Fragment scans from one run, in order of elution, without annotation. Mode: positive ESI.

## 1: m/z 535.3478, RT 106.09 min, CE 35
Ion m/z    I(rel)
229.2003   2.8
267.0590   2.7
281.0123   45.8
417.8488   11.2
476.8605   40.2
478.2964   2.0
490.8949   6.6
492.4669   6.4
493.8324   4.5
506.5695   2.3
512.2879   3.2
516.9349   11.5
519.2612   100.0
520.8336   5.1
525.6650   13.1
526.2784   7.8

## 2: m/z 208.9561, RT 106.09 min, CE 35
Ion m/z    I(rel)
168.0481   2.2
177.0182   3.2
190.9824   100.0
193.0322   13.8
194.1795   2.4

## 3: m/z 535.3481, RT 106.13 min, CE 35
Ion m/z    I(rel)
248.9667   3.3
265.0331   4.6
267.1706   11.3
281.1305   60.5
283.0313   4.9
461.5192   7.4
476.8879   38.9
491.8697   12.2
492.7648   6.6
493.8477   4.8
504.3953   2.7
505.3261   4.8
507.5158   3.1
517.0439   4.7
519.1855   100.0
527.0209   4.7
528.8176   8.8

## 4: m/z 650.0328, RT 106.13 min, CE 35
Ion m/z    I(rel)
437.1986   36.5
531.0081   10.3
568.0566   11.5
575.1752   72.1
575.7970   48.7
577.0291   30.9
590.9791   24.2
591.6386   41.0
597.5969   10.3
608.4252   33.2
609.3970   11.5
620.2951   34.1
621.9244   66.4
626.2581   100.0
631.5855   43.6

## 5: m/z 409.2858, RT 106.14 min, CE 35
Ion m/z    I(rel)
289.0275   57.0
313.7361   28.3
318.8620   53.4
325.1832   18.1
348.9852   30.5
349.7665   50.2
353.1508   16.4
365.0023   13.5
365.7893   14.5
367.9246   45.8
374.3761   12.3
378.3455   33.4
380.0209   26.9
382.1080   33.4
383.0739   29.7
386.0631   11.7
390.9705   30.6
391.8246   53.7
394.7711   30.2
395.8907   27.1
399.8606   100.0
401.0841   20.8

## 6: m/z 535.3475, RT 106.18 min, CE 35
Ion m/z    I(rel)
249.0400   3.1
265.2109   8.7
267.1417   16.4
281.0599   40.6
298.0013   2.3
298.7284   3.8
377.7654   2.3
392.0471   4.4
400.7241   4.1
461.7236   6.1
475.7574   8.5
476.7380   39.3
490.2435   5.0
490.9606   6.0
492.9011   2.2
493.9415   7.3
500.3592   2.9
507.1028   3.6
516.5782   2.3
519.2830   100.0
525.6454   2.6
533.0236   3.1

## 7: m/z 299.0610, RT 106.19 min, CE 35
Ion m/z    I(rel)
106.9067   6.7
189.1743   5.8
194.9774   10.2
200.7671   8.4
227.1024   34.7
237.0341   17.6
238.9502   93.9
243.1965   7.1
253.1244   14.6
254.1476   6.2
254.9727   20.5
256.8590   5.3
257.8849   23.5
258.8481   4.9
261.0365   7.8
262.9715   7.1
268.8534   5.3
270.9130   17.1
279.2027   8.4
281.0558   90.7
283.1531   100.0
294.8766   15.8

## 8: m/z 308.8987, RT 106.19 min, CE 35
Ion m/z    I(rel)
146.0906   2.4
210.0929   5.0
211.0388   3.4
212.1881   3.4
221.1303   2.6
223.1131   2.1
235.9611   3.7
239.1433   2.4
248.2224   3.6
249.2983   9.8
250.0853   7.1
251.0333   4.6
252.1206   7.2
261.9830   2.0
263.2452   3.4
265.1062   45.4
267.2607   5.7
280.0565   3.1
286.1741   6.6
290.9984   100.0
299.2026   4.5

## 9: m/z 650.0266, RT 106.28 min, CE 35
Ion m/z    I(rel)
456.1716   18.9
505.8351   36.7
519.8547   17.8
560.7632   23.5
561.7813   22.2
562.8511   55.3
574.9302   41.4
575.6971   26.6
576.7596   35.2
582.0201   23.2
591.6341   15.7
593.0787   48.9
603.7222   100.0
605.8153   73.4
606.5424   46.2
610.0541   16.7
614.2991   30.0
619.3245   53.8
621.9526   19.4
622.7156   49.8
626.7502   26.7
629.0002   74.2

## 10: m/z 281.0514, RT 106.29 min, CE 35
Ion m/z    I(rel)
249.0153   7.9
262.9269   4.7
265.0979   100.0
266.1149   2.1

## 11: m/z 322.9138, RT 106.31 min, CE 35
Ion m/z    I(rel)
120.0637   3.3
162.1274   2.2
234.2283   3.2
249.0426   2.2
265.8058   2.9
277.0622   3.5
282.0145   7.4
293.0911   5.2
294.2424   3.3
302.3112   6.0
304.9366   100.0
307.1496   2.4
308.2718   10.8
314.2144   3.3

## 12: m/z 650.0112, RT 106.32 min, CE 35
Ion m/z    I(rel)
455.7437   84.1
536.2126   40.0
548.9260   50.2
559.9384   60.3
575.7844   60.2
585.1868   100.0
589.8469   53.6
594.2230   88.0
606.3305   89.6
623.2889   70.2

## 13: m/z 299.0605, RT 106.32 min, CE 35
Ion m/z    I(rel)
173.0703   5.3
185.0030   5.7
190.9141   31.7
207.0296   7.6
225.1797   7.6
237.0182   6.7
239.0700   34.5
252.8782   15.2
253.9367   17.1
254.9312   39.6
257.8492   28.3
266.9762   15.1
268.8507   20.2
271.1041   23.3
272.8810   6.7
279.1393   9.1
280.7668   100.0
283.1651   97.1
290.2427   33.7
293.9442   19.0

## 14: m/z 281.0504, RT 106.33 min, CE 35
Ion m/z    I(rel)
249.0081   6.7
262.8494   5.9
265.0783   100.0

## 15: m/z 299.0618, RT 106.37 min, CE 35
Ion m/z    I(rel)
110.8947   9.9
140.9092   2.7
165.1447   3.5
185.0036   8.5
190.9633   4.6
197.0257   4.5
236.8949   5.9
239.0739   47.7
240.9569   4.6
254.8963   40.3
258.0356   11.0
270.1323   5.4
270.9863   31.1
271.9531   16.0
280.9739   100.0
282.8823   86.4
285.0232   5.8
289.7596   9.9

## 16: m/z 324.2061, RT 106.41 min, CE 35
Ion m/z    I(rel)
212.1286   3.3
268.1607   100.0
305.9538   2.2

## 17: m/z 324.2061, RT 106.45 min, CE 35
Ion m/z    I(rel)
211.9923   2.5
268.2194   100.0
305.9012   2.2

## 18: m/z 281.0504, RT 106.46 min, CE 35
Ion m/z    I(rel)
248.9150   8.0
262.8678   4.6
265.0255   100.0
266.1193   5.0

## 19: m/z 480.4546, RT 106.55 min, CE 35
Ion m/z    I(rel)
325.0345   11.0
375.7386   28.7
377.1049   24.8
380.7183   19.8
389.6950   11.2
392.3150   13.6
402.2061   12.0
405.9414   16.8
417.8711   12.0
420.8694   99.8
422.9331   12.0
425.2508   15.8
434.2979   27.1
435.1266   48.3
435.8171   55.5
436.9777   34.6
453.7566   16.0
459.0681   34.1
462.0668   27.2
462.7269   31.1
464.9677   100.0
471.5168   9.6

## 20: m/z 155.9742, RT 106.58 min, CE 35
Ion m/z    I(rel)
111.9128   100.0

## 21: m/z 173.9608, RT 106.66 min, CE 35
Ion m/z    I(rel)
114.8346   9.1
133.1374   10.7
156.0112   9.2
158.8179   100.0

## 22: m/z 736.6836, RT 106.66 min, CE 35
Ion m/z    I(rel)
271.1032   30.0
519.0999   24.5
571.5571   20.8
660.2134   22.5
676.2825   24.4
691.2405   26.4
692.2150   29.9
699.8582   50.4
708.6323   100.0
713.6954   37.0
718.5173   52.3
727.0971   56.3

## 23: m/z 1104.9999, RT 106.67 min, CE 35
Ion m/z    I(rel)
756.4365   100.0
1042.3873  65.2

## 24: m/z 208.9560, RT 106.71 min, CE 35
Ion m/z    I(rel)
168.1584   4.6
181.1546   4.0
190.9129   100.0
193.0058   9.8

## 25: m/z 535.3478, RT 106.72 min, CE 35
Ion m/z    I(rel)
266.9490   10.3
281.0646   36.5
391.8778   2.4
461.0030   6.9
472.7276   2.1
476.1227   2.9
476.7449   33.4
490.7096   4.4
491.7974   7.4
493.8161   3.6
512.9830   5.0
516.6979   19.2
519.3664   100.0

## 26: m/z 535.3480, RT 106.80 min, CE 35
Ion m/z    I(rel)
265.0428   6.5
267.0042   2.5
281.0861   38.2
360.8132   5.5
391.9816   2.8
402.0987   2.4
445.0500   2.3
456.7769   2.2
475.8315   3.4
476.9063   48.8
490.8148   14.2
514.2823   3.6
517.2869   3.4
519.3458   100.0
526.9454   9.1

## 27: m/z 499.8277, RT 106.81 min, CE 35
Ion m/z    I(rel)
306.0270   17.0
425.9143   14.6
429.9227   36.7
437.7949   26.7
440.2442   15.6
446.7817   20.8
454.4013   53.3
458.8711   15.6
462.9758   19.8
470.4147   31.2
478.2785   53.0
481.4196   100.0
484.7620   42.0
491.3975   89.4

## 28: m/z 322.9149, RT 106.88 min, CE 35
Ion m/z    I(rel)
175.1529   4.7
223.2366   4.8
227.2401   6.9
243.9263   7.9
251.1444   3.1
260.9456   2.5
265.0367   3.1
276.8529   16.6
279.9065   2.1
281.1085   7.9
287.1924   15.3
291.2404   6.9
292.8552   4.0
294.6873   4.4
304.9951   100.0
307.1199   3.5
311.1206   10.3

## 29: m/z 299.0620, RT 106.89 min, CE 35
Ion m/z    I(rel)
135.0090   7.3
172.8108   11.9
184.8253   8.0
191.0620   57.5
215.1406   24.0
216.1945   5.3
226.8935   11.2
239.0620   100.0
239.9073   13.9
253.0462   21.5
254.8340   28.0
263.0017   8.0
269.9103   17.6
270.8896   18.5
271.8215   9.9
272.9855   6.0
278.0769   28.1
280.9626   32.3
283.2174   70.2
283.9697   6.5
289.0263   13.2

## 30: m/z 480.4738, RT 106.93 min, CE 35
Ion m/z    I(rel)
329.8809   10.3
373.8635   9.2
375.8910   20.2
389.8038   100.0
390.6565   9.3
417.7295   8.5
420.2974   42.3
420.9718   47.6
421.6906   13.2
423.3731   6.3
435.7890   49.0
437.1148   8.9
438.2334   8.3
439.0895   15.6
444.9867   9.0
450.7123   7.1
452.3163   10.5
453.7717   4.9
462.1098   11.5
462.7549   8.2
470.7497   20.0
471.5627   13.0

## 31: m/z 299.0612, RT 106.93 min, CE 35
Ion m/z    I(rel)
134.8227   11.2
184.8187   5.4
190.9944   13.3
205.1961   9.4
228.8299   5.3
236.9639   9.3
238.8210   95.3
253.0051   6.3
257.0267   20.0
257.9766   16.2
270.0280   30.6
271.1071   32.0
275.7066   12.5
276.8151   9.4
279.0276   4.5
279.8906   10.7
281.0284   100.0
283.1761   18.8
290.2032   20.0
297.1479   7.8

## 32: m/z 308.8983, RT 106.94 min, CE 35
Ion m/z    I(rel)
265.0187   100.0

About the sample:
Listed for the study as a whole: Petroselinum crispum, blank sample
Acquired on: LTQ-FT (Thermo Fisher Scientific)
Sample: treatment: greenhouse grown, 34S labeled; tissue: shoot; cultivar: Paramount
Data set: LC-MS analysis of parsley
